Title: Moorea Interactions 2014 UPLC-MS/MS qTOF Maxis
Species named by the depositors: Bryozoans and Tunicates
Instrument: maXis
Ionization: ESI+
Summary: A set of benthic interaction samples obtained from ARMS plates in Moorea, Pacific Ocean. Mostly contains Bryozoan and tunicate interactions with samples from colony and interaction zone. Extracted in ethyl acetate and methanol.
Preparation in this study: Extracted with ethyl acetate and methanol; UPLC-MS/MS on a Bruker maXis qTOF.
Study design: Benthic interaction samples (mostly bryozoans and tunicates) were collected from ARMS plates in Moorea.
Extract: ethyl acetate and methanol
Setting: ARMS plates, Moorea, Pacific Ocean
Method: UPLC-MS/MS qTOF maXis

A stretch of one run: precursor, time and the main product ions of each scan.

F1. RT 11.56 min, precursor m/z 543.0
mz:79.7 ab:19
mz:134.9 ab:23
mz:158.8 ab:27
mz:200.8 ab:25
mz:217.9 ab:19
mz:223.4 ab:19
mz:248.8 ab:18
mz:253.1 ab:23
mz:256.0 ab:21
mz:278.9 ab:23
mz:283.0 ab:21
mz:311.0 ab:18
mz:338.9 ab:24
mz:346.9 ab:24
mz:360.8 ab:18
mz:372.9 ab:24
mz:400.9 ab:19
mz:407.9 ab:23
mz:422.9 ab:17
mz:445.4 ab:28
mz:471.8 ab:25
mz:473.0 ab:23
mz:474.8 ab:20
mz:482.9 ab:29
mz:486.7 ab:20
mz:489.9 ab:32
mz:527.0 ab:34
mz:540.1 ab:34
mz:540.9 ab:18
mz:541.0 ab:20
mz:541.0 ab:27
mz:541.0 ab:67
mz:541.1 ab:27
mz:542.9 ab:19
mz:543.0 ab:29
mz:543.0 ab:100

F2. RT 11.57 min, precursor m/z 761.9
mz:120.9 ab:11
mz:135.9 ab:15
mz:145.9 ab:12
mz:146.9 ab:13
mz:163.0 ab:12
mz:163.9 ab:13
mz:183.9 ab:100
mz:184.9 ab:15
mz:218.7 ab:12
mz:226.4 ab:12
mz:226.8 ab:42
mz:233.9 ab:12
mz:260.7 ab:15
mz:334.9 ab:14
mz:343.0 ab:13
mz:387.0 ab:17
mz:439.4 ab:14
mz:460.9 ab:12
mz:476.9 ab:13
mz:488.9 ab:13
mz:516.9 ab:11
mz:531.0 ab:12
mz:531.9 ab:12
mz:577.1 ab:14
mz:578.1 ab:23
mz:605.9 ab:12
mz:620.0 ab:17
mz:623.0 ab:22
mz:630.0 ab:14
mz:630.0 ab:12
mz:640.0 ab:12
mz:696.0 ab:11
mz:699.0 ab:12
mz:758.9 ab:26
mz:758.9 ab:15
mz:761.9 ab:84

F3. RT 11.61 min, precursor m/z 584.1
mz:131.2 ab:25
mz:158.8 ab:35
mz:164.9 ab:29
mz:167.1 ab:20
mz:222.7 ab:28
mz:226.7 ab:40
mz:235.0 ab:21
mz:237.7 ab:20
mz:243.7 ab:21
mz:244.7 ab:24
mz:270.0 ab:24
mz:274.9 ab:19
mz:283.0 ab:100
mz:284.0 ab:24
mz:311.0 ab:66
mz:312.0 ab:24
mz:312.1 ab:25
mz:313.1 ab:21
mz:345.0 ab:19
mz:356.9 ab:24
mz:391.0 ab:22
mz:408.9 ab:22
mz:436.0 ab:21
mz:472.9 ab:21
mz:492.0 ab:25
mz:542.9 ab:22
mz:564.1 ab:26
mz:566.1 ab:19
mz:580.8 ab:20
mz:581.0 ab:20
mz:581.1 ab:20
mz:581.9 ab:26
mz:582.0 ab:21
mz:583.9 ab:25
mz:584.0 ab:19
mz:584.1 ab:32

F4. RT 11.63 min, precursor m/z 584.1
mz:88.7 ab:17
mz:114.5 ab:18
mz:158.8 ab:19
mz:174.8 ab:16
mz:212.0 ab:21
mz:217.9 ab:15
mz:226.8 ab:23
mz:236.9 ab:16
mz:243.7 ab:16
mz:244.7 ab:15
mz:255.0 ab:21
mz:274.0 ab:17
mz:276.5 ab:18
mz:283.0 ab:87
mz:284.0 ab:52
mz:298.3 ab:17
mz:300.1 ab:16
mz:307.6 ab:14
mz:311.0 ab:100
mz:312.0 ab:43
mz:314.1 ab:16
mz:333.0 ab:19
mz:348.9 ab:19
mz:372.8 ab:15
mz:432.9 ab:20
mz:465.9 ab:19
mz:472.9 ab:20
mz:499.0 ab:18
mz:501.9 ab:14
mz:517.0 ab:18
mz:526.9 ab:15
mz:551.7 ab:18
mz:572.3 ab:25
mz:581.9 ab:32
mz:582.1 ab:40
mz:584.1 ab:17

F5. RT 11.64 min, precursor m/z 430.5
mz:61.9 ab:15
mz:90.9 ab:17
mz:98.1 ab:17
mz:101.5 ab:18
mz:121.0 ab:19
mz:124.0 ab:21
mz:137.8 ab:24
mz:158.8 ab:100
mz:159.8 ab:17
mz:160.9 ab:19
mz:161.1 ab:22
mz:192.9 ab:16
mz:208.9 ab:15
mz:226.8 ab:81
mz:234.8 ab:13
mz:267.9 ab:20
mz:271.0 ab:16
mz:285.2 ab:11
mz:286.9 ab:15
mz:293.9 ab:19
mz:331.0 ab:15
mz:344.9 ab:11
mz:346.9 ab:14
mz:348.9 ab:16
mz:358.9 ab:25
mz:368.9 ab:19
mz:370.9 ab:18
mz:370.9 ab:12
mz:373.0 ab:13
mz:386.9 ab:17
mz:414.8 ab:16
mz:414.9 ab:12
mz:428.9 ab:18
mz:428.9 ab:21
mz:430.8 ab:21
mz:430.9 ab:19

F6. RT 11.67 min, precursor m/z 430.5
mz:54.1 ab:15
mz:84.6 ab:18
mz:90.9 ab:24
mz:115.4 ab:16
mz:116.3 ab:18
mz:117.4 ab:20
mz:118.0 ab:24
mz:158.8 ab:100
mz:159.8 ab:20
mz:160.8 ab:15
mz:161.1 ab:14
mz:182.9 ab:16
mz:189.9 ab:17
mz:207.9 ab:15
mz:226.8 ab:16
mz:260.4 ab:17
mz:271.9 ab:14
mz:288.9 ab:12
mz:295.9 ab:21
mz:307.0 ab:19
mz:312.0 ab:27
mz:329.9 ab:12
mz:342.9 ab:14
mz:346.9 ab:13
mz:355.8 ab:13
mz:361.9 ab:17
mz:362.9 ab:19
mz:370.9 ab:18
mz:376.0 ab:18
mz:384.9 ab:17
mz:386.9 ab:26
mz:390.5 ab:12
mz:428.9 ab:15
mz:428.9 ab:14
mz:430.9 ab:21
mz:430.9 ab:18

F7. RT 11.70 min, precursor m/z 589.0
mz:46.9 ab:23
mz:108.0 ab:27
mz:108.5 ab:31
mz:119.0 ab:28
mz:159.0 ab:26
mz:226.7 ab:24
mz:257.0 ab:92
mz:260.9 ab:23
mz:262.4 ab:28
mz:274.0 ab:52
mz:275.0 ab:22
mz:278.0 ab:31
mz:293.0 ab:22
mz:298.1 ab:23
mz:306.0 ab:28
mz:311.0 ab:38
mz:329.0 ab:24
mz:347.9 ab:31
mz:383.8 ab:23
mz:387.9 ab:27
mz:405.0 ab:23
mz:445.0 ab:24
mz:460.9 ab:23
mz:487.0 ab:26
mz:529.1 ab:26
mz:585.0 ab:30
mz:585.1 ab:27
mz:586.0 ab:58
mz:586.1 ab:54
mz:586.9 ab:25
mz:587.0 ab:46
mz:587.0 ab:61
mz:587.1 ab:41
mz:589.0 ab:100
mz:589.1 ab:23
mz:589.4 ab:30

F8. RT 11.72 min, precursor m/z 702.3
mz:48.9 ab:7
mz:158.8 ab:22
mz:161.0 ab:10
mz:182.7 ab:6
mz:183.9 ab:8
mz:209.9 ab:7
mz:225.6 ab:7
mz:226.4 ab:8
mz:226.8 ab:100
mz:227.8 ab:7
mz:247.0 ab:6
mz:277.0 ab:9
mz:294.7 ab:12
mz:301.9 ab:8
mz:362.6 ab:74
mz:363.6 ab:12
mz:370.9 ab:7
mz:405.9 ab:8
mz:430.6 ab:11
mz:431.6 ab:7
mz:440.9 ab:8
mz:448.9 ab:9
mz:498.5 ab:15
mz:557.1 ab:7
mz:563.0 ab:15
mz:563.1 ab:7
mz:564.0 ab:12
mz:641.1 ab:7
mz:646.1 ab:8
mz:654.9 ab:7
mz:687.1 ab:7
mz:699.0 ab:13
mz:699.1 ab:7
mz:699.4 ab:9
mz:700.1 ab:20
mz:701.9 ab:7

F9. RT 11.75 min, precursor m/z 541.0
mz:97.7 ab:28
mz:107.9 ab:31
mz:134.9 ab:30
mz:158.8 ab:26
mz:191.9 ab:26
mz:200.8 ab:30
mz:205.0 ab:34
mz:205.0 ab:28
mz:212.8 ab:20
mz:218.9 ab:30
mz:226.8 ab:33
mz:234.9 ab:33
mz:238.0 ab:20
mz:246.8 ab:35
mz:256.1 ab:21
mz:270.8 ab:20
mz:276.9 ab:19
mz:282.1 ab:20
mz:304.9 ab:26
mz:319.0 ab:18
mz:334.8 ab:26
mz:371.0 ab:21
mz:384.8 ab:19
mz:407.9 ab:20
mz:408.9 ab:19
mz:426.6 ab:20
mz:439.0 ab:32
mz:470.9 ab:26
mz:475.0 ab:32
mz:476.0 ab:20
mz:483.9 ab:27
mz:538.9 ab:31
mz:539.1 ab:91
mz:540.9 ab:23
mz:541.1 ab:100
mz:541.1 ab:21

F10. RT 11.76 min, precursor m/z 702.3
mz:95.0 ab:8
mz:136.9 ab:8
mz:158.8 ab:24
mz:183.9 ab:9
mz:226.2 ab:8
mz:226.8 ab:100
mz:245.7 ab:8
mz:268.0 ab:9
mz:280.9 ab:11
mz:285.1 ab:13
mz:290.9 ab:9
mz:294.7 ab:29
mz:298.6 ab:9
mz:304.9 ab:8
mz:306.0 ab:8
mz:322.8 ab:9
mz:362.6 ab:63
mz:363.6 ab:10
mz:364.6 ab:8
mz:415.9 ab:8
mz:430.5 ab:20
mz:431.0 ab:11
mz:432.9 ab:8
mz:447.5 ab:7
mz:515.0 ab:7
mz:612.4 ab:8
mz:639.0 ab:8
mz:639.3 ab:7
mz:657.8 ab:8
mz:698.1 ab:10
mz:698.8 ab:9
mz:698.9 ab:8
mz:699.0 ab:15
mz:700.0 ab:13
mz:702.0 ab:8
mz:702.0 ab:8

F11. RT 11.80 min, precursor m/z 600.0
mz:51.7 ab:26
mz:57.3 ab:25
mz:90.9 ab:24
mz:158.8 ab:27
mz:188.9 ab:25
mz:226.8 ab:88
mz:236.9 ab:26
mz:250.9 ab:26
mz:255.0 ab:23
mz:256.8 ab:30
mz:257.0 ab:23
mz:268.1 ab:25
mz:289.0 ab:24
mz:311.0 ab:71
mz:312.0 ab:39
mz:312.1 ab:43
mz:334.0 ab:24
mz:342.1 ab:23
mz:368.9 ab:24
mz:385.0 ab:24
mz:434.6 ab:24
mz:449.9 ab:23
mz:488.0 ab:24
mz:494.1 ab:26
mz:516.4 ab:26
mz:543.0 ab:32
mz:543.1 ab:28
mz:544.1 ab:25
mz:596.1 ab:34
mz:596.2 ab:24
mz:597.1 ab:74
mz:597.9 ab:28
mz:597.9 ab:25
mz:598.1 ab:28
mz:598.4 ab:29
mz:600.1 ab:100

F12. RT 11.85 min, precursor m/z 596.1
mz:62.6 ab:10
mz:90.9 ab:9
mz:116.9 ab:11
mz:136.9 ab:11
mz:137.0 ab:14
mz:139.0 ab:10
mz:179.9 ab:8
mz:188.0 ab:11
mz:195.2 ab:8
mz:231.4 ab:8
mz:242.7 ab:11
mz:254.1 ab:9
mz:267.9 ab:8
mz:270.1 ab:10
mz:283.0 ab:14
mz:301.3 ab:9
mz:302.8 ab:9
mz:307.5 ab:9
mz:310.0 ab:11
mz:311.0 ab:60
mz:312.1 ab:51
mz:313.1 ab:24
mz:325.1 ab:8
mz:330.1 ab:14
mz:340.1 ab:11
mz:341.1 ab:9
mz:380.0 ab:9
mz:471.0 ab:8
mz:507.0 ab:12
mz:508.7 ab:9
mz:524.9 ab:8
mz:574.4 ab:11
mz:592.9 ab:8
mz:593.9 ab:20
mz:594.1 ab:9
mz:596.1 ab:100

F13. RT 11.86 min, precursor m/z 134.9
mz:76.8 ab:28
mz:92.0 ab:20
mz:97.5 ab:4
mz:105.0 ab:13
mz:106.0 ab:35
mz:109.0 ab:26
mz:117.9 ab:29
mz:118.0 ab:33
mz:120.0 ab:100
mz:120.1 ab:7
mz:121.0 ab:92

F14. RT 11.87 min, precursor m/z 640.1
mz:61.5 ab:16
mz:146.8 ab:16
mz:158.8 ab:19
mz:177.0 ab:16
mz:189.0 ab:23
mz:216.7 ab:17
mz:226.9 ab:23
mz:230.8 ab:21
mz:256.8 ab:18
mz:268.1 ab:18
mz:283.0 ab:37
mz:288.9 ab:17
mz:298.7 ab:21
mz:311.0 ab:35
mz:312.0 ab:20
mz:328.0 ab:20
mz:344.9 ab:18
mz:356.0 ab:17
mz:362.6 ab:17
mz:375.0 ab:17
mz:384.9 ab:18
mz:388.8 ab:17
mz:430.5 ab:17
mz:436.8 ab:17
mz:464.3 ab:22
mz:537.2 ab:20
mz:540.9 ab:18
mz:563.5 ab:16
mz:569.9 ab:19
mz:605.9 ab:16
mz:636.6 ab:17
mz:638.0 ab:29
mz:639.9 ab:20
mz:639.9 ab:17
mz:640.1 ab:100
mz:640.2 ab:24

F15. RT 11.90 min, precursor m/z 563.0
mz:54.6 ab:14
mz:88.5 ab:18
mz:109.0 ab:15
mz:125.0 ab:14
mz:152.6 ab:18
mz:152.9 ab:14
mz:158.8 ab:39
mz:165.0 ab:15
mz:172.5 ab:13
mz:176.8 ab:12
mz:180.9 ab:12
mz:226.8 ab:100
mz:227.8 ab:12
mz:232.9 ab:14
mz:243.0 ab:13
mz:264.0 ab:13
mz:278.9 ab:12
mz:278.9 ab:15
mz:285.0 ab:18
mz:294.7 ab:16
mz:296.8 ab:16
mz:312.7 ab:15
mz:313.0 ab:12
mz:420.2 ab:16
mz:459.9 ab:14
mz:500.9 ab:15
mz:528.9 ab:12
mz:559.0 ab:14
mz:559.8 ab:13
mz:560.1 ab:20
mz:560.8 ab:16
mz:561.0 ab:12
mz:561.0 ab:16
mz:561.0 ab:14
mz:562.9 ab:45
mz:563.0 ab:29

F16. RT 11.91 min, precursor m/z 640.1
mz:68.3 ab:10
mz:200.9 ab:7
mz:216.7 ab:9
mz:226.8 ab:46
mz:242.7 ab:10
mz:311.0 ab:25
mz:312.1 ab:12
mz:330.1 ab:7
mz:339.9 ab:7
mz:356.0 ab:30
mz:358.1 ab:7
mz:362.7 ab:8
mz:366.2 ab:8
mz:400.1 ab:8
mz:415.8 ab:9
mz:417.0 ab:8
mz:423.9 ab:8
mz:457.0 ab:8
mz:468.4 ab:9
mz:473.8 ab:9
mz:473.8 ab:8
mz:503.0 ab:7
mz:529.0 ab:8
mz:552.0 ab:7
mz:561.3 ab:8
mz:570.9 ab:8
mz:572.0 ab:8
mz:572.8 ab:8
mz:573.0 ab:7
mz:578.1 ab:7
mz:589.0 ab:11
mz:636.9 ab:8
mz:637.9 ab:7
mz:638.0 ab:12
mz:640.0 ab:10
mz:640.1 ab:100

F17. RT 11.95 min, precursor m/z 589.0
mz:46.4 ab:16
mz:47.2 ab:16
mz:64.4 ab:18
mz:124.9 ab:12
mz:133.0 ab:19
mz:158.8 ab:17
mz:162.9 ab:13
mz:177.0 ab:13
mz:179.9 ab:13
mz:181.6 ab:18
mz:192.9 ab:12
mz:278.0 ab:12
mz:286.0 ab:14
mz:311.0 ab:15
mz:316.9 ab:12
mz:318.9 ab:13
mz:339.5 ab:15
mz:340.0 ab:12
mz:350.9 ab:12
mz:351.0 ab:15
mz:401.4 ab:17
mz:452.8 ab:13
mz:455.9 ab:12
mz:493.8 ab:13
mz:518.0 ab:12
mz:519.9 ab:18
mz:527.0 ab:17
mz:530.8 ab:12
mz:560.1 ab:12
mz:585.8 ab:12
mz:587.0 ab:27
mz:587.0 ab:21
mz:588.8 ab:12
mz:588.8 ab:15
mz:588.9 ab:12
mz:589.0 ab:100

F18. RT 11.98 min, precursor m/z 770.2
mz:118.6 ab:9
mz:124.9 ab:12
mz:158.8 ab:9
mz:161.8 ab:11
mz:183.9 ab:100
mz:186.9 ab:14
mz:225.1 ab:9
mz:226.8 ab:89
mz:248.9 ab:11
mz:267.0 ab:9
mz:275.8 ab:9
mz:294.7 ab:9
mz:362.6 ab:51
mz:363.6 ab:25
mz:430.5 ab:62
mz:480.8 ab:9
mz:498.5 ab:12
mz:504.5 ab:12
mz:521.8 ab:10
mz:543.0 ab:9
mz:613.0 ab:9
mz:625.0 ab:13
mz:639.9 ab:9
mz:641.0 ab:11
mz:646.0 ab:9
mz:701.9 ab:9
mz:709.9 ab:9
mz:744.2 ab:9
mz:765.8 ab:13
mz:765.9 ab:14
mz:766.8 ab:18
mz:767.0 ab:12
mz:767.1 ab:25
mz:767.8 ab:9
mz:769.9 ab:9
mz:770.0 ab:9

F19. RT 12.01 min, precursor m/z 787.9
mz:122.0 ab:30
mz:158.8 ab:23
mz:226.8 ab:100
mz:292.9 ab:29
mz:294.7 ab:24
mz:315.7 ab:27
mz:355.9 ab:25
mz:362.6 ab:51
mz:378.6 ab:23
mz:382.8 ab:27
mz:445.0 ab:26
mz:446.5 ab:27
mz:447.5 ab:37
mz:448.6 ab:28
mz:485.0 ab:25
mz:543.5 ab:23
mz:606.0 ab:23
mz:647.0 ab:28
mz:652.0 ab:23
mz:655.1 ab:31
mz:683.0 ab:23
mz:683.9 ab:35
mz:702.2 ab:31
mz:718.6 ab:25
mz:719.9 ab:27
mz:726.8 ab:24
mz:728.8 ab:95
mz:729.9 ab:73
mz:783.9 ab:26
mz:784.0 ab:30
mz:785.0 ab:32
mz:785.8 ab:30
mz:785.9 ab:27
mz:786.0 ab:24
mz:787.9 ab:56
mz:788.0 ab:23

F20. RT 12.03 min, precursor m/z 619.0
mz:46.9 ab:25
mz:99.6 ab:27
mz:126.0 ab:27
mz:189.5 ab:27
mz:190.8 ab:38
mz:219.9 ab:25
mz:224.9 ab:29
mz:262.9 ab:27
mz:278.9 ab:27
mz:303.0 ab:30
mz:303.1 ab:35
mz:313.0 ab:48
mz:314.0 ab:35
mz:337.9 ab:33
mz:338.0 ab:36
mz:339.0 ab:28
mz:458.9 ab:27
mz:489.0 ab:27
mz:521.6 ab:27
mz:550.9 ab:32
mz:553.0 ab:26
mz:553.0 ab:53
mz:599.9 ab:27
mz:615.0 ab:48
mz:615.0 ab:36
mz:616.0 ab:48
mz:616.0 ab:40
mz:616.0 ab:50
mz:616.9 ab:61
mz:617.0 ab:36
mz:617.0 ab:31
mz:617.1 ab:37
mz:618.9 ab:47
mz:618.9 ab:27
mz:619.0 ab:100
mz:619.3 ab:38

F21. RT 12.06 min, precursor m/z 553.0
mz:83.8 ab:19
mz:129.9 ab:23
mz:130.0 ab:18
mz:154.9 ab:19
mz:158.8 ab:17
mz:192.9 ab:19
mz:199.9 ab:21
mz:216.7 ab:21
mz:226.8 ab:42
mz:251.1 ab:26
mz:267.3 ab:21
mz:268.1 ab:47
mz:284.9 ab:17
mz:286.1 ab:18
mz:295.9 ab:17
mz:300.0 ab:17
mz:311.0 ab:17
mz:313.9 ab:25
mz:339.0 ab:17
mz:396.8 ab:19
mz:424.9 ab:20
mz:461.0 ab:18
mz:474.0 ab:27
mz:475.9 ab:20
mz:482.9 ab:22
mz:486.8 ab:19
mz:492.8 ab:21
mz:492.9 ab:23
mz:550.1 ab:37
mz:550.9 ab:72
mz:551.0 ab:17
mz:551.2 ab:23
mz:552.7 ab:21
mz:552.9 ab:18
mz:553.0 ab:100
mz:553.4 ab:20

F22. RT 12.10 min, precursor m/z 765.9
mz:47.3 ab:6
mz:69.9 ab:6
mz:70.4 ab:6
mz:79.8 ab:7
mz:104.0 ab:7
mz:109.1 ab:6
mz:135.9 ab:7
mz:156.8 ab:7
mz:163.9 ab:8
mz:168.0 ab:7
mz:183.9 ab:100
mz:194.8 ab:6
mz:216.7 ab:7
mz:224.8 ab:6
mz:226.8 ab:28
mz:246.9 ab:7
mz:294.7 ab:15
mz:320.7 ab:6
mz:350.9 ab:8
mz:362.6 ab:15
mz:370.9 ab:8
mz:392.9 ab:5
mz:422.5 ab:5
mz:430.5 ab:17
mz:494.9 ab:6
mz:518.1 ab:6
mz:566.4 ab:6
mz:583.0 ab:6
mz:597.8 ab:6
mz:627.0 ab:6
mz:719.8 ab:7
mz:761.9 ab:9
mz:761.9 ab:7
mz:763.0 ab:7
mz:765.8 ab:24
mz:765.9 ab:7

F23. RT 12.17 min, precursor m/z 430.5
mz:90.9 ab:12
mz:142.3 ab:18
mz:147.8 ab:13
mz:157.9 ab:13
mz:158.8 ab:100
mz:159.2 ab:8
mz:159.8 ab:11
mz:160.8 ab:16
mz:161.0 ab:5
mz:218.9 ab:13
mz:226.8 ab:53
mz:226.8 ab:9
mz:227.8 ab:12
mz:269.9 ab:13
mz:271.9 ab:13
mz:292.9 ab:12
mz:311.0 ab:11
mz:332.9 ab:12
mz:334.9 ab:12
mz:372.9 ab:9
mz:387.0 ab:13
mz:404.2 ab:9
mz:414.9 ab:16
mz:414.9 ab:11
mz:428.5 ab:21
mz:428.8 ab:10
mz:428.9 ab:8
mz:428.9 ab:13
mz:430.9 ab:51

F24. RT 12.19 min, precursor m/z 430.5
mz:90.9 ab:18
mz:122.9 ab:20
mz:150.9 ab:13
mz:158.8 ab:100
mz:160.1 ab:20
mz:160.5 ab:6
mz:178.9 ab:7
mz:190.9 ab:16
mz:226.8 ab:56
mz:228.3 ab:5
mz:243.9 ab:15
mz:266.8 ab:15
mz:272.6 ab:7
mz:275.0 ab:17
mz:304.9 ab:5
mz:314.9 ab:15
mz:317.9 ab:16
mz:332.9 ab:6
mz:333.0 ab:12
mz:344.9 ab:15
mz:347.0 ab:20
mz:359.9 ab:15
mz:360.9 ab:21
mz:370.9 ab:13
mz:380.0 ab:21
mz:392.0 ab:11
mz:414.9 ab:21
mz:418.4 ab:11
mz:425.0 ab:13
mz:425.1 ab:7
mz:428.9 ab:14
mz:428.9 ab:10
mz:429.0 ab:10
mz:430.8 ab:11
mz:430.9 ab:43
mz:430.9 ab:12

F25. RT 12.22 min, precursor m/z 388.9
mz:65.8 ab:16
mz:67.8 ab:2
mz:69.2 ab:14
mz:121.0 ab:25
mz:122.9 ab:10
mz:148.0 ab:11
mz:160.9 ab:10
mz:166.9 ab:13
mz:174.9 ab:4
mz:175.9 ab:20
mz:190.9 ab:15
mz:200.7 ab:22
mz:204.9 ab:18
mz:213.6 ab:6
mz:248.8 ab:8
mz:260.9 ab:13
mz:276.5 ab:19
mz:288.5 ab:15
mz:296.0 ab:39
mz:298.0 ab:11
mz:298.1 ab:6
mz:298.2 ab:4
mz:320.9 ab:17
mz:328.9 ab:12
mz:330.9 ab:10
mz:332.9 ab:8
mz:333.0 ab:7
mz:341.8 ab:3
mz:353.1 ab:16
mz:385.9 ab:13
mz:386.9 ab:16
mz:388.9 ab:100
mz:389.0 ab:6

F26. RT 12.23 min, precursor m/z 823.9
mz:72.3 ab:28
mz:97.0 ab:18
mz:108.7 ab:21
mz:133.0 ab:20
mz:158.8 ab:26
mz:162.0 ab:18
mz:170.9 ab:18
mz:183.9 ab:100
mz:183.9 ab:21
mz:194.9 ab:19
mz:212.9 ab:18
mz:217.0 ab:18
mz:226.7 ab:65
mz:245.0 ab:18
mz:257.0 ab:32
mz:263.0 ab:18
mz:270.8 ab:20
mz:275.0 ab:25
mz:279.8 ab:18
mz:292.0 ab:18
mz:328.9 ab:21
mz:330.8 ab:25
mz:335.8 ab:26
mz:349.8 ab:20
mz:362.6 ab:19
mz:370.0 ab:22
mz:412.0 ab:18
mz:420.5 ab:19
mz:436.8 ab:20
mz:626.0 ab:24
mz:645.0 ab:26
mz:690.8 ab:25
mz:753.0 ab:18
mz:757.8 ab:19
mz:787.9 ab:21
mz:805.9 ab:31

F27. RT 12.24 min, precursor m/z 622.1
mz:111.0 ab:10
mz:158.8 ab:10
mz:171.3 ab:12
mz:176.6 ab:10
mz:183.0 ab:12
mz:216.7 ab:11
mz:226.7 ab:11
mz:227.7 ab:11
mz:278.7 ab:10
mz:283.8 ab:11
mz:285.0 ab:12
mz:294.9 ab:10
mz:302.9 ab:11
mz:310.4 ab:10
mz:311.0 ab:24
mz:312.0 ab:12
mz:313.0 ab:10
mz:313.0 ab:17
mz:334.9 ab:11
mz:338.0 ab:26
mz:338.0 ab:10
mz:339.0 ab:15
mz:357.0 ab:11
mz:366.8 ab:10
mz:373.9 ab:10
mz:392.8 ab:12
mz:503.9 ab:11
mz:506.7 ab:10
mz:618.8 ab:10
mz:618.8 ab:13
mz:618.9 ab:22
mz:619.0 ab:14
mz:619.9 ab:23
mz:621.8 ab:10
mz:622.0 ab:100
mz:622.2 ab:11

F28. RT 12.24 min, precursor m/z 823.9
mz:69.2 ab:29
mz:95.4 ab:31
mz:127.0 ab:28
mz:132.9 ab:29
mz:146.0 ab:28
mz:150.0 ab:35
mz:158.8 ab:67
mz:161.0 ab:29
mz:177.0 ab:29
mz:179.0 ab:33
mz:183.9 ab:64
mz:226.7 ab:40
mz:239.2 ab:34
mz:257.0 ab:28
mz:275.0 ab:55
mz:278.8 ab:100
mz:292.0 ab:27
mz:296.8 ab:53
mz:306.8 ab:29
mz:319.8 ab:30
mz:335.8 ab:27
mz:352.8 ab:33
mz:362.6 ab:44
mz:366.6 ab:32
mz:370.0 ab:32
mz:370.0 ab:44
mz:466.0 ab:34
mz:515.4 ab:29
mz:609.9 ab:34
mz:626.0 ab:33
mz:645.0 ab:50
mz:690.8 ab:29
mz:779.8 ab:26
mz:803.8 ab:44
mz:820.9 ab:28
mz:823.8 ab:30

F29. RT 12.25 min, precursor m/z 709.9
mz:77.4 ab:49
mz:89.0 ab:68
mz:117.7 ab:47
mz:123.0 ab:55
mz:143.9 ab:48
mz:150.9 ab:47
mz:154.9 ab:60
mz:158.8 ab:54
mz:163.9 ab:87
mz:226.7 ab:91
mz:362.9 ab:61
mz:363.4 ab:56
mz:366.9 ab:53
mz:368.9 ab:52
mz:370.8 ab:55
mz:428.8 ab:54
mz:440.9 ab:54
mz:447.6 ab:49
mz:511.1 ab:66
mz:550.8 ab:63
mz:580.8 ab:48
mz:607.8 ab:69
mz:640.9 ab:55
mz:641.9 ab:55
mz:642.1 ab:59
mz:642.9 ab:52
mz:654.0 ab:48
mz:654.8 ab:79
mz:662.8 ab:92
mz:663.8 ab:75
mz:666.8 ab:64
mz:667.9 ab:49
mz:669.6 ab:51
mz:706.8 ab:100
mz:707.0 ab:86
mz:709.8 ab:53

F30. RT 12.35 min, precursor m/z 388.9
mz:148.9 ab:12
mz:178.8 ab:17
mz:178.9 ab:15
mz:188.0 ab:9
mz:190.9 ab:12
mz:192.9 ab:13
mz:226.8 ab:15
mz:234.9 ab:15
mz:260.8 ab:18
mz:264.9 ab:15
mz:277.9 ab:15
mz:305.9 ab:12
mz:327.0 ab:14
mz:332.9 ab:9
mz:340.9 ab:12
mz:385.9 ab:12
mz:386.9 ab:12
mz:386.9 ab:24
mz:388.9 ab:100
mz:389.0 ab:14
mz:389.0 ab:15
mz:389.1 ab:5
